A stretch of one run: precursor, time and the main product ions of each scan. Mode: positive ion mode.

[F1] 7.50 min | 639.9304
Mass      rel. int.
-------------------
59.059    203
81.038    160
103.042   156
117.095   999
131.075   703
165.096   965
175.135   263
233.182   413
277.219   201
333.156   249
449.236   158
465.378   150
469.384   182
505.339   168
606.354   164
606.399   977
606.893   387
613.403   217
613.909   203
623.370   231
636.421   632
637.444   180

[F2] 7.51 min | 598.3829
Mass      rel. int.
-------------------
103.080   8
117.096   26
131.075   41
175.136   22
230.122   11
247.158   7
288.163   8
347.162   7
419.230   10
457.337   8
462.272   7
562.371   109
562.873   57
563.372   44
563.877   10
569.375   20
569.892   10
570.391   13
596.288   7
596.369   7
598.383   999

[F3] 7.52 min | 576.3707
Mass      rel. int.
-------------------
103.044   15
117.097   27
131.076   64
132.078   11
157.130   12
175.137   15
233.187   11
491.284   13
540.359   135
540.861   103
541.361   47
541.872   11
545.377   12
547.364   16
573.349   32
573.423   12
576.369   999

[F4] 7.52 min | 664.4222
Mass      rel. int.
-------------------
103.045   12
117.096   42
131.075   29
133.090   19
157.127   13
175.136   32
186.128   14
233.177   28
255.157   14
377.186   18
493.268   18
551.302   14
609.344   21
628.375   36
628.902   20
635.418   25
635.921   26
636.415   21
661.397   15
661.462   19
662.416   19
664.423   999

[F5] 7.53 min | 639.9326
Mass      rel. int.
-------------------
103.045   212
117.098   700
118.097   244
131.072   256
165.092   608
175.139   622
233.177   400
333.159   352
371.246   311
391.197   475
449.235   398
507.280   217
565.319   251
606.354   364
606.399   364
606.898   490
613.406   292
613.926   311
623.366   239
636.419   999
636.916   526
637.412   261

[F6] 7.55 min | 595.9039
Mass      rel. int.
-------------------
87.051    222
103.045   242
115.079   294
117.096   999
131.076   442
157.128   281
175.137   836
193.069   227
233.177   331
255.163   328
313.207   264
361.187   370
419.230   326
477.273   331
535.309   272
562.369   895
562.869   501
569.377   600
569.880   301
592.389   242
593.359   240
594.358   219

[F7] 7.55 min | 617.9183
Mass      rel. int.
-------------------
87.050    367
103.043   326
117.095   999
131.074   320
165.092   218
175.137   789
186.129   257
289.129   240
313.200   273
347.171   261
405.220   245
463.248   283
521.294   347
579.339   234
584.382   469
584.892   548
591.397   850
591.898   402
614.417   530
614.903   230
615.413   283
616.361   308

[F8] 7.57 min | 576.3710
Mass      rel. int.
-------------------
87.048    13
103.044   13
117.097   27
175.137   13
217.198   13
233.182   9
235.210   9
253.222   13
276.068   10
313.200   9
317.157   12
433.236   10
491.286   12
540.361   21
540.858   10
541.361   10
547.365   26
547.867   21
548.368   8
549.326   12
573.354   12
576.369   999

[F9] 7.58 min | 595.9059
Mass      rel. int.
-------------------
99.086    348
103.046   460
115.077   219
117.096   999
131.077   335
147.072   283
175.138   848
238.119   230
255.164   292
303.145   177
313.206   314
331.211   359
361.190   481
389.251   283
419.234   514
477.269   350
535.310   636
562.370   476
562.874   341
569.370   551
569.888   469
593.360   330

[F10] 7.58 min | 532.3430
Mass      rel. int.
-------------------
117.094   18
131.075   68
175.137   23
201.101   17
255.156   11
313.205   11
389.250   13
403.234   20
447.299   15
461.271   13
496.333   426
496.835   252
497.332   96
497.833   22
505.338   12
532.343   999

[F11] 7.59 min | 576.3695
Mass      rel. int.
-------------------
79.070    6
99.087    9
103.044   15
117.096   27
131.077   7
133.063   6
157.124   8
175.136   16
276.069   14
313.199   11
317.161   11
375.205   20
389.254   10
433.242   15
447.296   9
491.280   9
540.355   7
540.866   17
547.367   33
547.867   23
549.332   21
576.369   999

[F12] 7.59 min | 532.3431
Mass      rel. int.
-------------------
131.074   85
181.082   14
201.103   28
230.121   18
385.223   15
447.294   19
496.242   21
496.333   457
496.834   243
497.338   91
497.836   14
505.343   16
529.358   15
532.342   999

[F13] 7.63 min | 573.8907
Mass      rel. int.
-------------------
117.096   992
133.091   311
145.090   506
161.084   286
175.139   496
217.202   280
276.070   377
433.244   999
491.287   321
513.331   272
540.364   450
547.367   737
549.337   461
550.333   311
571.396   395

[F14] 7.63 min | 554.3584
Mass      rel. int.
-------------------
89.067    11
117.097   27
131.076   10
145.092   27
175.139   16
255.158   10
313.206   15
313.277   40
331.178   17
389.223   21
447.250   16
487.322   12
505.298   14
518.346   33
518.849   15
525.354   28
525.857   19
551.322   10
554.356   999

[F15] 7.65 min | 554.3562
Mass      rel. int.
-------------------
87.053    8
115.082   7
117.059   10
117.096   16
145.090   18
157.109   11
175.138   20
313.204   12
313.276   20
331.177   14
371.239   7
389.218   26
390.230   7
447.260   22
505.296   10
506.305   12
518.348   20
518.846   11
525.352   43
525.858   24
551.346   14
554.356   999

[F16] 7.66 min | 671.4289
Mass      rel. int.
-------------------
103.079   32
117.096   27
131.075   185
175.135   22
201.100   17
230.120   20
279.239   42
635.420   117
635.920   78
636.429   48
636.926   32
671.431   999

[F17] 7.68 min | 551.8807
Mass      rel. int.
-------------------
115.081   272
117.057   232
117.097   642
145.091   272
175.136   317
233.174   210
255.155   210
313.202   482
313.275   224
331.174   226
371.194   266
389.211   293
389.250   288
390.223   232
429.288   234
447.259   709
505.303   402
525.354   999
525.860   578

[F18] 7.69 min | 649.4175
Mass      rel. int.
-------------------
103.045   17
103.081   23
131.075   115
132.079   27
233.176   18
327.179   23
335.257   83
337.243   15
613.407   160
613.902   90
614.404   38
646.477   16
647.423   29
649.416   999

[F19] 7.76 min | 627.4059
Mass      rel. int.
-------------------
99.087    10
103.045   12
117.096   31
131.074   9
147.071   9
175.137   30
186.129   12
205.109   8
233.177   14
255.160   9
317.184   12
335.193   9
361.187   13
419.229   15
477.270   13
535.309   14
591.397   12
593.356   12
598.406   16
598.902   9
599.399   10
627.404   999

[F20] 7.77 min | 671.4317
Mass      rel. int.
-------------------
103.045   12
108.091   21
115.080   13
117.096   51
131.074   17
133.093   12
147.071   13
175.136   20
186.131   14
275.116   12
313.210   20
348.288   25
389.250   18
447.297   19
449.238   24
623.361   21
635.388   20
635.886   13
642.423   22
642.925   17
643.443   13
671.429   999

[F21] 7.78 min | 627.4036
Mass      rel. int.
-------------------
87.050    7
103.045   22
115.081   7
117.097   34
131.074   7
157.110   16
175.137   25
186.129   9
303.145   8
313.202   11
331.206   6
361.189   12
389.255   11
419.228   14
447.297   8
477.270   13
535.310   16
593.356   11
598.407   25
598.902   16
599.409   6
627.404   999

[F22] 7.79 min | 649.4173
Mass      rel. int.
-------------------
103.044   21
117.097   38
175.137   22
233.181   13
331.218   11
335.256   66
347.172   12
389.249   12
405.214   19
463.252   10
471.382   34
487.333   12
505.342   10
579.338   11
613.402   15
616.386   11
620.413   27
620.921   22
637.374   19
647.414   16
647.447   16
649.417   999

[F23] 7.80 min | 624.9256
Mass      rel. int.
-------------------
99.087    112
103.045   133
108.091   86
117.096   239
175.137   141
186.127   85
205.110   105
233.180   114
313.202   92
361.188   175
389.258   176
419.231   177
447.295   136
477.268   114
535.304   105
593.350   111
598.409   134
598.904   99
621.420   149
621.927   97
622.031   999
623.031   144

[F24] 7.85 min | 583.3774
Mass      rel. int.
-------------------
99.083    13
117.060   17
117.096   39
131.075   21
145.090   58
157.127   13
175.139   13
255.160   9
313.167   10
313.198   13
331.181   16
339.291   51
389.219   15
447.256   18
505.299   10
547.372   11
554.378   34
554.875   25
555.380   14
563.340   21
564.352   11
583.376   999

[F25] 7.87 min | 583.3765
Mass      rel. int.
-------------------
117.061   15
117.096   37
145.090   41
175.096   8
175.135   16
233.178   7
313.203   11
331.182   14
331.215   13
339.293   37
340.290   11
371.247   11
389.217   28
389.254   19
447.258   14
547.366   8
547.888   8
554.372   46
554.880   25
555.377   14
563.348   14
583.377   999

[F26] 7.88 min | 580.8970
Mass      rel. int.
-------------------
115.079   300
117.059   357
117.096   633
131.074   198
145.090   764
157.130   186
175.139   654
339.292   770
340.295   217
389.217   423
447.256   640
448.295   210
505.302   370
545.367   257
547.356   188
554.376   999
554.876   707
555.378   294
563.337   357
564.350   215
577.377   214
577.883   198

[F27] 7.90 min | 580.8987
Mass      rel. int.
-------------------
117.059   248
117.095   542
135.118   154
145.091   827
157.111   153
175.139   253
233.180   162
313.200   198
331.211   153
339.292   431
340.301   193
371.241   217
389.218   370
390.218   175
447.258   298
505.311   179
554.372   999
554.878   512
555.382   143
563.345   388
577.369   190
577.896   151

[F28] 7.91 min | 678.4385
Mass      rel. int.
-------------------
99.087    17
103.045   19
117.094   62
131.072   31
133.089   25
175.136   32
186.129   16
233.180   24
347.170   19
389.256   17
405.214   15
521.295   16
579.341   21
637.391   18
642.424   57
642.910   18
642.942   20
643.428   22
674.905   15
675.445   18
676.421   17
678.437   999

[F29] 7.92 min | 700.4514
Mass      rel. int.
-------------------
87.050    15
103.043   18
115.080   16
117.096   83
131.073   27
157.107   20
158.079   14
175.136   52
186.130   12
233.176   15
255.159   17
313.201   20
389.247   16
391.199   15
449.238   12
507.280   11
623.364   22
664.445   12
671.452   26
672.452   14
681.402   16
700.451   999

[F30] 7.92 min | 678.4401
Mass      rel. int.
-------------------
81.036    10
87.049    22
103.044   24
117.096   55
131.074   27
157.115   16
175.137   54
186.131   22
233.179   29
313.199   13
405.214   16
463.254   19
579.331   11
642.426   24
642.933   16
643.432   11
649.433   23
675.483   16
678.436   999

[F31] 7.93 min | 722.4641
Mass      rel. int.
-------------------
99.086    22
117.096   60
133.091   16
157.110   23
157.126   21
175.136   29
233.179   35
319.139   11
320.142   11
331.211   14
371.245   14
377.178   16
389.254   23
435.224   23
447.291   14
493.263   27
551.299   16
609.347   17
667.393   17
686.425   17
693.467   21
722.465   999

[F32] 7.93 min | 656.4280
Mass      rel. int.
-------------------
81.036    10
87.050    25
103.045   22
108.093   12
115.078   10
117.095   50
131.076   28
147.069   9
157.107   15
175.137   42
233.179   21
313.200   12
331.214   10
389.261   16
419.225   13
477.272   13
535.304   13
596.731   12
620.415   37
620.919   32
621.426   14
656.424   999

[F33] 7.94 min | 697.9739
Mass      rel. int.
-------------------
103.043   275
115.079   281
117.096   999
131.075   324
133.090   235
157.109   264
157.127   316
175.135   594
186.131   341
233.175   384
313.203   208
389.252   399
391.193   276
447.296   229
507.273   299
565.320   234
623.364   256
671.446   429
671.944   221
694.461   874
694.960   464
695.466   234

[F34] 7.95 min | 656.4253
Mass      rel. int.
-------------------
87.049    15
103.044   22
117.095   51
131.075   17
157.107   13
157.127   11
175.138   41
233.177   16
313.199   17
361.185   14
389.254   23
419.232   14
477.273   12
563.381   12
593.351   14
620.414   20
620.909   14
621.418   11
627.422   18
627.925   14
651.396   11
656.424   999

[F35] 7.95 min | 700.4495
Mass      rel. int.
-------------------
115.081   16
117.095   42
131.074   10
133.093   11
157.126   13
175.136   25
233.182   23
313.202   21
331.211   11
333.150   11
389.247   16
391.194   22
447.296   18
449.239   19
507.275   15
565.318   14
623.366   17
664.403   11
671.950   10
681.400   33
682.409   10
700.450   999

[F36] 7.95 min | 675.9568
Mass      rel. int.
-------------------
87.050    363
103.043   466
108.090   258
115.082   238
117.095   999
131.075   171
157.125   415
175.137   740
186.129   312
233.181   303
289.128   193
313.202   204
347.171   270
389.253   232
405.213   312
447.291   228
463.250   499
579.336   319
637.377   264
649.433   377
649.929   176
672.450   332

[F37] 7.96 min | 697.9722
Mass      rel. int.
-------------------
87.049    188
99.087    224
103.044   182
117.095   601
118.098   150
131.075   215
157.125   183
175.138   619
233.179   357
313.207   172
331.218   150
333.157   168
389.253   193
449.237   163
565.322   303
623.362   163
624.373   152
671.449   303
681.404   410
694.465   999
694.961   636
695.455   162

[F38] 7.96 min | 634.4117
Mass      rel. int.
-------------------
87.050    40
99.086    21
103.044   23
108.090   34
115.079   16
117.095   38
131.077   18
157.106   17
157.128   13
175.136   27
375.200   14
447.310   13
505.339   13
549.320   16
598.400   23
598.897   22
605.411   26
605.916   17
606.404   14
607.356   13
631.451   14
634.410   999

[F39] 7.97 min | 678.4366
Mass      rel. int.
-------------------
81.038    12
87.050    10
103.045   32
115.082   13
117.096   58
131.075   16
157.107   15
175.135   30
186.129   12
233.178   18
331.216   13
347.169   20
389.251   15
405.213   16
463.253   19
521.293   18
579.335   25
637.377   12
649.430   20
649.946   11
650.432   11
678.437   999

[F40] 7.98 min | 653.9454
Mass      rel. int.
-------------------
87.050    170
103.045   409
115.081   226
117.095   958
147.072   188
157.108   237
175.137   999
186.128   283
205.110   301
233.178   502
313.201   321
361.187   376
389.252   407
419.226   573
447.297   323
477.268   248
478.270   180
535.312   386
593.353   360
627.423   321
651.391   514
652.397   288

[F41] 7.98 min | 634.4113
Mass      rel. int.
-------------------
87.051    12
103.044   23
108.092   16
117.096   43
157.127   22
161.086   19
175.138   25
186.130   12
233.177   13
313.200   11
317.156   10
375.200   20
433.241   20
491.286   15
549.332   20
598.398   13
605.411   32
605.911   12
607.364   16
631.458   13
632.407   9
634.410   999

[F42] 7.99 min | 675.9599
Mass      rel. int.
-------------------
87.050    340
103.044   731
115.081   347
117.096   999
131.075   230
157.107   210
157.127   295
165.087   234
175.135   726
186.126   268
233.181   439
313.201   250
405.209   460
447.298   207
463.248   498
521.305   203
579.337   406
649.432   451
649.938   293
672.451   819
672.951   386
673.449   234

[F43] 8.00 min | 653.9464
Mass      rel. int.
-------------------
81.037    201
99.084    234
103.044   405
115.081   188
117.096   999
157.109   260
175.136   664
186.128   265
233.179   349
303.143   191
313.202   194
361.182   260
389.244   201
419.229   622
477.272   468
535.311   306
593.357   434
627.420   627
627.924   272
628.426   181
650.435   415
651.393   489

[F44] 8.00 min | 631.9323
Mass      rel. int.
-------------------
87.050    258
99.086    290
103.045   296
117.096   949
137.115   236
157.110   335
161.086   287
175.138   999
233.179   418
291.224   251
317.158   242
331.210   232
375.200   464
389.251   459
433.239   447
491.281   418
505.336   275
549.325   459
605.414   316
605.915   425
607.362   418
628.407   258

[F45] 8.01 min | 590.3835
Mass      rel. int.
-------------------
117.097   34
131.075   63
161.123   17
331.209   16
389.256   17
403.234   20
411.362   27
429.284   20
448.299   20
505.328   25
554.374   357
554.875   251
555.383   108
563.372   21
577.355   17
587.421   22
590.385   999

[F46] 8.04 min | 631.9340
Mass      rel. int.
-------------------
87.051    271
99.084    220
103.045   271
117.096   999
157.129   283
175.138   527
233.179   349
255.161   211
313.201   291
375.203   510
433.241   280
491.283   309
549.335   310
605.412   608
605.921   418
606.408   220
607.368   300
608.368   193
621.439   229
628.427   423
628.921   436
629.436   414

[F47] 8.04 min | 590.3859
Mass      rel. int.
-------------------
117.097   56
131.075   89
175.136   58
313.207   32
331.207   22
389.249   29
411.362   56
447.288   25
505.340   34
532.694   21
533.353   31
554.372   296
554.882   178
555.380   94
555.875   41
587.388   31
587.552   36
590.384   999

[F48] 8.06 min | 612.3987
Mass      rel. int.
-------------------
99.085    14
101.099   8
117.060   17
117.095   37
131.075   14
133.093   8
157.106   11
175.136   25
233.175   14
255.157   9
331.176   13
389.221   21
447.256   24
448.264   15
505.298   19
563.343   13
576.391   9
583.395   47
583.900   22
584.396   9
584.906   8
612.398   999

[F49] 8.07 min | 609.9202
Mass      rel. int.
-------------------
99.085    340
117.096   819
157.128   316
175.136   510
233.177   329
313.204   257
331.175   365
331.204   207
389.214   498
389.253   652
447.260   593
505.301   571
545.368   201
548.027   221
563.350   313
564.340   246
583.394   999
583.901   728
606.404   237
607.039   239
607.351   232
607.385   347

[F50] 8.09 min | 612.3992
Mass      rel. int.
-------------------
99.087    8
117.060   14
117.095   25
131.075   7
157.105   13
175.139   25
233.179   14
313.202   10
371.249   7
389.218   20
389.256   14
447.256   14
447.291   10
505.300   10
506.307   8
545.363   8
563.345   18
583.392   36
583.899   17
584.405   10
584.893   9
612.398   999

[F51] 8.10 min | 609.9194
Mass      rel. int.
-------------------
87.050    269
108.092   304
117.058   687
117.096   999
118.100   261
157.109   451
175.135   398
233.176   309
273.191   259
313.203   302
325.214   274
331.172   284
331.215   274
389.218   748
389.246   588
447.259   614
505.310   347
563.364   322
583.393   959
583.892   690
606.413   535
607.390   492

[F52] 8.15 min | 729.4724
Mass      rel. int.
-------------------
108.092   20
115.079   18
117.096   62
157.107   24
157.124   19
175.137   49
186.128   33
233.180   31
255.165   14
313.201   20
333.154   14
389.252   37
391.194   26
447.292   20
449.237   18
507.280   25
563.386   14
565.321   20
623.370   22
681.398   30
700.472   18
729.472   999

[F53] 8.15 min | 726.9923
Mass      rel. int.
-------------------
99.085    225
103.045   157
115.081   255
117.096   999
157.108   222
158.080   227
175.137   783
186.126   269
233.180   480
389.251   298
391.198   331
447.296   189
449.236   283
507.281   202
565.317   210
623.367   266
681.403   263
700.982   182
722.981   168
723.487   893
723.994   394
724.492   157

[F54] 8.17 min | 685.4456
Mass      rel. int.
-------------------
99.085    11
103.045   19
117.094   33
157.108   15
157.128   16
175.136   25
186.128   17
233.181   16
313.201   21
361.186   13
389.254   18
419.224   17
447.297   12
477.268   29
505.337   16
535.309   17
593.354   16
651.393   24
652.400   9
656.448   14
656.943   14
685.445   999

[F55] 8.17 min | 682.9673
Mass      rel. int.
-------------------
99.086    337
103.045   355
115.081   181
117.096   999
147.069   175
157.107   394
175.137   776
205.109   193
233.176   471
291.222   169
331.215   231
361.186   308
389.255   275
419.227   317
447.295   266
477.270   359
535.309   270
593.359   329
651.390   324
656.442   280
657.442   216
679.468   161

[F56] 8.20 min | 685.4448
Mass      rel. int.
-------------------
103.044   26
117.096   64
147.069   11
157.108   19
157.125   13
175.137   36
186.127   15
205.111   13
233.179   16
255.160   14
313.203   17
331.212   13
371.241   10
389.250   29
419.231   24
447.299   23
477.268   27
535.311   15
593.350   24
651.387   22
656.438   14
685.444   999

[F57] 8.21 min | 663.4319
Mass      rel. int.
-------------------
103.045   14
115.082   14
117.096   43
157.110   12
157.125   11
161.083   9
175.137   28
233.178   18
255.163   12
313.202   16
331.211   10
375.198   12
389.252   20
433.243   28
447.298   15
491.282   22
549.327   16
607.368   19
634.428   21
634.927   13
661.460   23
663.432   999

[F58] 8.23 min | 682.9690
Mass      rel. int.
-------------------
103.045   340
117.096   465
131.078   184
157.109   272
157.126   230
175.136   630
205.110   180
233.178   428
361.181   401
401.342   170
419.225   280
447.294   190
477.265   220
593.362   201
651.393   302
656.441   174
678.953   193
679.458   999
679.770   183
679.967   418
680.459   233
681.412   181

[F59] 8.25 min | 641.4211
Mass      rel. int.
-------------------
87.051    22
99.086    18
115.081   15
117.096   79
131.075   15
175.137   31
233.177   29
313.201   24
331.207   18
389.217   35
389.256   28
447.297   28
487.325   17
563.345   21
581.386   34
581.713   24
586.393   20
605.398   15
612.419   37
612.916   16
639.414   14
641.418   999

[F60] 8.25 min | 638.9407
Mass      rel. int.
-------------------
87.049    352
117.058   482
117.096   706
157.126   470
175.138   955
233.181   653
325.215   225
331.214   322
371.239   228
389.257   423
447.260   473
448.266   230
505.304   346
563.335   266
581.377   367
581.719   505
612.417   999
612.927   340
621.378   405
635.894   301
637.420   275

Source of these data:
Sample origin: Mus musculus
Mass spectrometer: impact
Preparation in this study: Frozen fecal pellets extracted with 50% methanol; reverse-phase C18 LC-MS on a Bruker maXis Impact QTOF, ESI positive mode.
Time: day 49 post-infection
Health: healthy
Infection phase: post
Method: LC-MS C18 positive ESI, maXis Impact
Extract: 50% methanol
Material: feces
Treatment: uninfected control
Latitude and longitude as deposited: 32.84 N, 117.26 W
Tags: Chagas, fecal, Trypanosoma cruzi
